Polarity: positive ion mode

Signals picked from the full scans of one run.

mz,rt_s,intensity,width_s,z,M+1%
158.966,18,4.6e1,16,-,-
146.172,41,5.0e1,3,-,-
182.967,42,3.4e2,4,-,-
112.010,42,2.8e2,5,-,-
200.979,42,2.3e2,4,-,-
638.896,42,1.8e2,3,-,-
639.894,42,1.5e2,3,-,-
128.025,42,1.3e2,4,-,-
670.853,42,1.2e2,3,-,-
245.027,42,8.1e1,4,-,-
214.922,42,6.6e1,3,-,-
613.880,42,5.5e1,2,-,-
147.056,42,5.0e1,4,-,-
223.996,43,3.9e2,4,-,-
129.043,43,3.6e2,5,-,-
111.014,43,2.7e2,4,-,-
140.966,43,2.6e2,5,-,-
243.026,43,2.3e2,3,-,-
640.893,43,2.2e2,3,-,-
213.922,43,2.0e2,3,-,-
254.949,43,2.0e2,3,-,-
641.889,43,1.8e2,3,-,-
413.890,43,1.6e2,3,-,-
382.937,43,1.6e2,3,-,-
669.843,43,1.4e2,2,-,-
224.999,43,1.4e2,3,-,-
170.072,43,1.4e2,4,1,22
384.937,43,1.3e2,3,-,-
114.992,43,1.1e2,4,-,-
112.973,43,9.6e1,4,-,-
672.836,43,9.2e1,2,-,-
299.909,43,9.1e1,4,-,-
231.932,43,8.7e1,4,-,-
415.888,43,8.6e1,3,-,-
273.978,43,8.2e1,4,-,-
643.879,43,7.9e1,4,-,-
255.951,43,7.7e1,2,-,-
270.956,43,6.6e1,3,-,-
131.044,43,6.5e1,4,-,-
296.953,43,5.8e1,4,-,-
524.911,43,5.7e1,3,-,-
110.004,43,7.8e2,3,-,-
225.995,43,1.3e2,3,-,-
151.041,43,1.1e2,5,-,-
184.969,43,1.0e2,3,-,-
383.943,43,9.6e1,4,-,-
127.028,43,5.8e1,4,-,-
123.046,43,5.2e1,4,-,-
528.766,46,2.0e2,4,-,-
512.791,46,1.5e2,4,-,-
662.744,46,1.4e2,3,-,-
830.659,46,1.1e2,2,-,-
410.860,46,9.1e1,4,-,-
764.678,46,8.2e1,4,-,-
1000.578,46,7.0e1,2,-,-
748.696,46,6.6e1,3,-,-
274.880,47,8.1e2,4,-,-
510.793,47,3.7e2,3,-,-
426.831,47,2.8e2,3,-,-
276.881,47,1.9e2,3,-,-
428.828,47,8.7e1,3,-,-
374.817,47,8.2e1,3,-,-
442.804,47,4.1e2,4,-,-
190.919,47,2.8e2,4,-,-
544.740,47,2.0e2,4,-,-
358.843,47,1.7e2,3,-,-
444.805,47,1.6e2,3,-,-
600.710,47,1.5e2,2,-,-
762.682,47,1.1e2,3,-,-
852.594,47,8.9e1,3,-,-
294.859,47,8.5e1,5,-,-
868.579,47,8.0e1,2,-,-
938.547,47,6.5e1,2,-,-
904.610,47,6.4e1,3,-,-
432.787,47,6.0e1,4,-,-
290.853,48,2.3e3,3,-,-
206.887,48,1.5e3,3,-,-
122.927,48,1.0e3,4,-,-
292.854,48,7.3e2,3,-,-
542.741,48,4.5e2,3,-,-
208.891,48,4.3e2,3,-,-
458.778,48,4.0e2,2,-,-
124.928,48,2.1e2,3,-,-
460.778,48,1.7e2,3,-,-
778.655,48,9.7e1,3,-,-
702.642,48,8.8e1,2,-,-
862.610,48,7.3e1,2,-,-
196.880,49,9.8e1,3,-,-
214.854,49,9.2e1,3,-,-
185.039,49,4.5e2,2,-,-
105.116,49,9.3e1,3,-,-
800.620,49,5.8e1,3,-,-
147.081,50,2.8e2,4,-,-
184.079,50,2.1e2,2,-,-
310.832,50,9.4e1,3,-,-
104.107,50,4.7e2,5,-,-
258.116,50,1.6e2,3,-,-
305.147,50,1.4e2,3,-,-
130.052,51,3.8e2,4,1,12
120.070,51,5.0e1,3,-,-
148.062,51,5.8e2,3,-,-
104.074,51,1.1e2,2,-,-
149.071,51,5.3e1,3,-,-
215.025,52,8.9e1,3,-,-
219.035,52,1.3e2,5,-,-
203.059,52,1.1e2,4,-,-
381.088,54,1.4e2,3,-,-
457.123,54,5.9e1,3,-,-
263.022,55,4.8e2,8,-,-
293.070,55,3.7e2,2,-,-
116.072,55,3.0e2,4,-,-
247.050,55,2.4e2,8,-,-
111.048,55,6.3e1,2,-,-
265.023,55,4.7e1,3,-,-
148.066,56,1.7e2,5,-,-
490.184,56,1.6e2,4,-,-
161.096,56,4.7e1,4,-,-
543.141,56,5.6e2,2,-,-
382.091,56,5.4e2,4,-,-
325.119,56,4.7e2,3,-,-
383.089,56,4.6e2,4,-,-
723.206,56,2.5e2,3,-,-
343.133,56,2.5e2,2,-,-
707.229,56,1.8e2,3,-,-
366.119,56,1.4e2,4,1,38
505.180,56,1.3e2,3,-,-
527.167,56,1.2e2,2,-,-
361.145,56,8.8e1,3,-,-
489.203,56,8.4e1,3,-,-
523.198,56,8.3e1,2,-,-
576.112,56,7.3e1,4,-,-
276.126,57,2.7e2,4,-,-
145.054,57,1.7e2,4,-,-
1065.331,57,9.2e1,2,-,-
163.067,57,9.0e1,3,-,-
123.060,57,8.9e1,3,-,-
261.045,57,8.9e1,4,-,-
514.135,57,7.3e1,4,-,-
541.149,57,6.1e1,3,-,-
690.211,57,5.6e1,3,-,-
136.069,57,5.0e1,3,-,-
348.076,57,7.7e2,2,1,16
127.043,57,2.3e2,3,-,-
484.124,57,1.7e2,2,-,-
147.082,57,8.1e1,3,-,-
725.207,57,5.2e1,4,-,-
739.169,58,9.0e1,3,-,-
396.046,58,8.1e1,6,1,34
837.142,58,6.5e1,3,-,-
275.999,58,5.4e1,6,-,-
859.128,58,4.8e1,4,-,-
517.016,59,6.4e1,3,-,-
118.090,61,8.9e1,4,-,-
277.980,66,8.6e1,10,-,-
141.966,75,6.2e1,6,-,-
118.090,77,1.1e2,4,-,-
348.076,78,7.7e2,2,-,-
349.085,78,1.2e2,4,-,-
146.097,78,8.2e1,3,-,-
141.966,81,6.6e1,3,-,-
185.011,81,6.5e1,4,-,-
185.015,82,4.8e1,6,-,-
141.964,84,6.4e1,7,-,-
133.036,85,7.2e1,4,-,-
150.063,86,9.8e1,6,-,-
449.986,88,8.0e1,3,-,-
227.022,88,7.1e1,4,-,-
169.018,89,2.4e2,3,-,-
337.095,89,1.4e2,4,-,-
242.999,89,1.2e2,3,-,-
113.027,89,7.4e1,3,-,-
143.040,89,6.3e1,4,-,-
141.024,89,6.0e1,3,-,-
125.028,89,5.9e1,4,-,-
222.068,89,4.9e1,3,-,-
322.093,89,6.7e1,6,2,26
437.983,90,2.9e2,3,-,-
393.991,90,2.9e2,3,-,-
129.021,90,2.6e2,3,-,-
438.991,90,2.2e2,3,-,-
337.100,90,1.7e2,4,-,-
147.034,90,5.4e1,3,-,-
111.012,90,7.3e1,4,-,-
215.022,90,7.1e1,3,-,-
123.048,100,2.2e2,8,-,-
165.058,100,1.9e2,4,-,-
165.060,102,1.9e2,8,1,14
141.964,106,9.4e1,23,-,-
322.091,109,1.2e2,9,2,37
332.143,110,1.3e2,3,-,-
113.039,111,9.1e1,2,-,-
229.166,112,4.9e1,3,-,-
165.058,113,3.4e2,3,1,13
613.171,113,3.2e2,3,1,28
123.050,113,7.1e1,4,-,-
183.093,113,6.4e1,2,-,-
182.083,113,5.0e2,3,-,-
307.086,113,3.9e2,3,2,29
136.081,113,1.9e2,3,-,-
484.123,113,1.1e2,4,1,28
